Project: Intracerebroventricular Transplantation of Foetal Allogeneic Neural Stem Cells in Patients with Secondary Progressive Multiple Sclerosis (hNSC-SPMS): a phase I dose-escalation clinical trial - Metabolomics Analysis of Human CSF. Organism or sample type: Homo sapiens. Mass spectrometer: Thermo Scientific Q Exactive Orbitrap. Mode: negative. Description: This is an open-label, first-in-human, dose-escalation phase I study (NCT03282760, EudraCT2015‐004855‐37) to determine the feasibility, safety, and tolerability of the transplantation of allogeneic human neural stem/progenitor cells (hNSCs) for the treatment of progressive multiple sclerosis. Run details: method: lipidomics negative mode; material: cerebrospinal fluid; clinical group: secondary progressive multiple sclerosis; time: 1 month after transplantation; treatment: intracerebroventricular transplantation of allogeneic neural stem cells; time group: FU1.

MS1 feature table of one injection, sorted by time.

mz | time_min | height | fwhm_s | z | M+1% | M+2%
258.125 | 0.86 | 8.6e3 | 3 | - | - | -
299.152 | 0.86 | 7.6e3 | 5 | - | - | -
254.865 | 0.86 | 2.0e4 | 41 | - | - | -
288.147 | 0.86 | 7.6e3 | 11 | - | - | -
187.062 | 0.86 | 7.5e3 | 5 | - | - | -
293.162 | 0.86 | 7.1e3 | 7 | - | - | -
204.904 | 0.87 | 4.8e4 | 51 | - | - | -
176.092 | 0.87 | 9.8e3 | 20 | - | - | -
165.077 | 0.87 | 8.5e3 | 6 | - | - | -
213.113 | 0.87 | 7.7e3 | 7 | - | - | -
177.077 | 0.88 | 3.0e4 | 30 | - | - | -
218.130 | 0.88 | 1.6e4 | 40 | - | - | -
131.035 | 0.88 | 1.2e4 | 36 | - | - | -
200.093 | 0.88 | 9.5e3 | 4 | - | - | -
302.162 | 0.88 | 8.8e3 | 8 | - | - | -
279.147 | 0.88 | 8.3e3 | 15 | - | - | -
218.104 | 0.88 | 7.8e3 | 5 | - | - | -
188.092 | 0.88 | 6.7e3 | 4 | - | - | -
180.066 | 0.88 | 6.6e3 | 5 | - | - | -
230.104 | 0.88 | 1.3e4 | 33 | - | - | -
233.141 | 0.89 | 9.6e3 | 22 | - | - | -
499.090 | 0.89 | 8.4e3 | 14 | - | - | -
276.136 | 0.89 | 8.2e3 | 10 | - | - | -
239.202 | 0.89 | 8.0e3 | 3 | - | - | -
164.090 | 0.89 | 7.6e3 | 5 | - | - | -
215.129 | 0.89 | 7.6e3 | 9 | - | - | -
229.119 | 0.90 | 7.3e3 | 9 | - | - | -
200.903 | 0.90 | 2.1e4 | 52 | - | - | -
227.022 | 0.90 | 6.2e3 | 3 | - | - | -
187.087 | 0.91 | 1.4e4 | 39 | - | - | -
268.167 | 0.92 | 1.0e4 | 12 | - | - | -
294.183 | 0.92 | 9.1e3 | 19 | - | - | -
596.122 | 0.92 | 6.7e3 | 2 | - | - | -
209.104 | 0.92 | 6.7e3 | 2 | - | - | -
152.082 | 0.92 | 2.4e4 | 50 | - | - | -
219.125 | 0.92 | 1.9e4 | 38 | - | - | -
232.155 | 0.92 | 9.8e3 | 12 | - | - | -
210.088 | 0.92 | 9.4e3 | 5 | - | - | -
161.885 | 0.92 | 9.1e3 | 9 | - | - | -
215.140 | 0.92 | 8.1e3 | 4 | - | - | -
161.082 | 0.92 | 6.3e3 | 2 | - | - | -
170.072 | 0.93 | 8.3e3 | 17 | - | - | -
204.124 | 0.93 | 6.6e3 | 4 | - | - | -
198.905 | 0.94 | 3.1e4 | 42 | - | - | -
235.145 | 0.94 | 1.4e4 | 39 | - | - | -
239.202 | 0.94 | 8.8e3 | 3 | - | - | -
293.176 | 0.94 | 8.3e3 | 5 | - | - | -
258.125 | 0.94 | 7.2e3 | 2 | - | - | -
256.866 | 0.95 | 2.6e4 | 45 | - | - | -
192.882 | 0.95 | 9.2e3 | 18 | - | - | -
291.147 | 0.95 | 9.1e3 | 5 | - | - | -
229.144 | 0.95 | 9.0e3 | 5 | - | - | -
145.086 | 0.95 | 8.0e3 | 7 | - | - | -
255.125 | 0.95 | 7.0e3 | 3 | - | - | -
271.167 | 0.95 | 6.7e3 | 5 | - | - | -
151.070 | 0.95 | 7.0e3 | 3 | - | - | -
149.071 | 0.96 | 7.3e4 | 56 | - | - | -
178.858 | 0.96 | 9.0e3 | 11 | - | - | -
282.183 | 0.96 | 7.8e3 | 8 | - | - | -
132.922 | 0.96 | 7.7e3 | 5 | - | - | -
186.077 | 0.96 | 7.6e3 | 7 | - | - | -
596.102 | 0.96 | 6.5e3 | 3 | - | - | -
257.240 | 0.96 | 1.4e4 | 38 | - | - | -
226.108 | 0.96 | 8.4e3 | 24 | - | - | -
197.118 | 0.96 | 7.3e3 | 4 | - | - | -
184.117 | 0.96 | 7.2e3 | 6 | - | - | -
263.140 | 0.98 | 8.3e3 | 6 | - | - | -
272.151 | 0.98 | 7.4e3 | 5 | - | - | -
201.061 | 0.99 | 1.5e4 | 17 | - | - | -
224.129 | 0.99 | 1.2e4 | 37 | - | - | -
181.061 | 0.99 | 7.3e3 | 13 | - | - | -
230.130 | 0.99 | 7.1e3 | 3 | - | - | -
183.066 | 0.99 | 6.2e3 | 2 | - | - | -
305.162 | 0.99 | 7.6e3 | 6 | - | - | -
244.155 | 0.99 | 7.1e3 | 8 | - | - | -
195.139 | 1.00 | 9.6e3 | 5 | - | - | -
165.077 | 1.00 | 7.0e3 | 4 | - | - | -
327.193 | 1.00 | 6.2e3 | 2 | - | - | -
155.070 | 1.01 | 7.9e3 | 10 | - | - | -
150.074 | 1.01 | 7.5e3 | 6 | - | - | -
375.025 | 1.02 | 1.0e4 | 7 | - | - | -
320.198 | 1.02 | 8.2e3 | 5 | - | - | -
290.151 | 1.02 | 7.4e3 | 3 | - | - | -
138.074 | 1.02 | 7.2e3 | 6 | - | - | -
223.134 | 1.03 | 1.4e4 | 6 | - | - | -
399.040 | 1.03 | 1.1e4 | 4 | - | - | -
244.998 | 1.03 | 8.3e3 | 3 | - | - | -
270.860 | 1.03 | 6.6e3 | 7 | - | - | -
183.138 | 1.04 | 1.1e4 | 10 | - | - | -
363.043 | 1.04 | 9.1e3 | 4 | - | - | -
377.058 | 1.04 | 1.9e4 | 6 | - | - | -
227.129 | 1.04 | 8.1e3 | 2 | - | - | -
258.868 | 1.05 | 1.3e4 | 23 | - | - | -
217.098 | 1.05 | 8.1e3 | 15 | - | - | -
524.135 | 1.05 | 7.9e3 | 6 | - | - | -
232.155 | 1.05 | 6.6e3 | 4 | - | - | -
272.861 | 1.06 | 1.0e4 | 15 | - | - | -
519.103 | 1.06 | 6.4e3 | 5 | - | - | -
235.974 | 1.06 | 1.6e4 | 23 | - | - | -
249.125 | 1.06 | 1.2e4 | 12 | - | - | -
